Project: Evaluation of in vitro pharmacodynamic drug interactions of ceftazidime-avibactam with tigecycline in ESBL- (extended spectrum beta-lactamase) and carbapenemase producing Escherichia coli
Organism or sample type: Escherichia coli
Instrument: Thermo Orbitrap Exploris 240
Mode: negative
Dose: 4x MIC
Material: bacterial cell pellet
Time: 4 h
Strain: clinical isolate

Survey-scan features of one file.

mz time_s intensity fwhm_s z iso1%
442.0176 877 9.5e5 8 1 11
78.9591 877 4.3e5 6 - -
463.9994 877 7.6e4 11 - -
304.0611 877 7.6e4 6 - -
73.0296 879 4.4e5 7 - -
482.9616 879 2.1e5 11 1 10
246.0620 879 6.7e5 8 1 10
228.0516 880 3.0e5 8 1 12
117.0195 880 1.9e5 12 - -
131.0351 880 1.2e5 8 - -
61.0181 881 1.9e6 6 - -
172.9581 882 8.0e5 19 - -
227.1015 882 3.3e5 10 1 8
319.0637 882 2.5e5 7 1 4
150.1152 882 2.5e5 8 - -
65.0146 882 2.1e5 60 - -
325.0839 882 2.0e5 7 - -
243.0754 882 1.1e5 11 - -
230.0760 882 9.8e4 9 - -
203.0570 882 9.4e4 11 - -
319.2061 882 9.3e4 9 - -
249.0956 882 9.1e4 10 - -
209.0772 882 7.8e4 10 - -
106.0412 882 7.7e4 4 - -
173.9577 882 7.5e4 13 1 16
196.9945 882 3.2e5 12 1 3
232.9248 882 2.0e5 24 - -
154.9475 882 1.6e5 14 - -
160.0825 882 1.1e5 9 - -
236.0962 882 9.1e4 9 - -
61.0182 883 1.9e6 4 - -
146.9661 883 9.0e5 8 - -
233.1216 883 2.7e5 10 - -
61.0182 885 1.9e6 3 - -
61.0183 888 1.9e6 2 - -
141.0171 889 1.8e6 4 - -
61.0181 889 1.9e6 4 - -
601.0092 890 1.7e5 7 1 17
638.9649 890 8.2e4 6 1 23
300.0011 890 7.9e4 7 - -
579.0271 890 1.1e6 6 1 16
402.9956 890 2.9e5 6 1 12
289.0101 891 2.0e5 6 2 18
141.0171 892 1.9e6 6 - -
61.0182 893 1.9e6 3 - -
65.0146 894 1.5e5 4 - -
313.9312 898 2.1e5 38 - -
278.0007 898 2.1e5 43 - -
106.0412 898 1.3e5 2 - -
355.9785 898 7.8e4 24 - -
236.9530 899 3.1e5 18 - -
66.1855 899 2.2e5 2 - -
286.9121 899 1.9e5 35 - -
288.9091 899 9.4e4 34 - -
250.9817 899 2.8e5 27 1 4
247.9901 899 9.3e4 7 - -
66.2412 899 8.1e4 3 - -
208.9348 900 5.9e5 36 - -
116.9287 900 3.6e5 18 - -
210.9318 900 2.3e5 36 - -
222.9682 900 7.5e4 7 - -
220.9711 901 1.5e5 7 - -
66.1855 902 5.8e5 3 - -
306.0767 903 2.4e5 7 1 12
112.9374 904 1.2e6 2 - -
66.2412 904 4.3e5 4 - -
636.6229 904 2.5e5 16 - -
205.0355 904 9.4e5 13 1 9
136.8918 904 1.8e5 18 - -
73.0296 905 5.3e5 9 - -
236.9881 905 2.7e5 11 - -
628.6362 905 2.0e5 16 - -
633.6188 905 1.5e5 13 1 33
111.0089 905 1.1e5 11 - -
114.9332 905 1.0e5 5 - -
134.8948 905 6.0e5 9 - -
158.9393 905 1.3e5 20 - -
179.1247 905 7.9e4 17 - -
66.1855 906 1.8e6 2 - -
83.0252 906 6.5e5 18 - -
106.0412 906 4.3e5 2 - -
65.0146 906 3.2e5 105 - -
91.0302 906 1.2e5 59 - -
644.6508 907 1.1e5 9 2 61
67.4067 907 9.7e4 5 - -
629.1378 907 9.0e4 16 - -
595.4621 907 8.7e4 6 2 57
191.0199 907 2.2e6 11 1 6
155.0019 907 8.8e5 59 - -
179.0383 907 2.1e5 45 - -
226.9420 907 1.9e5 6 - -
596.1898 907 1.4e5 7 - -
380.0160 907 8.1e4 11 - -
66.1855 908 2.1e6 4 - -
66.2412 908 1.0e6 6 - -
184.9858 908 8.7e5 8 1 3
596.1334 908 1.7e5 6 - -
244.9526 908 1.3e5 7 - -
78.9591 908 1.2e5 11 - -
166.9753 908 1.1e5 9 - -
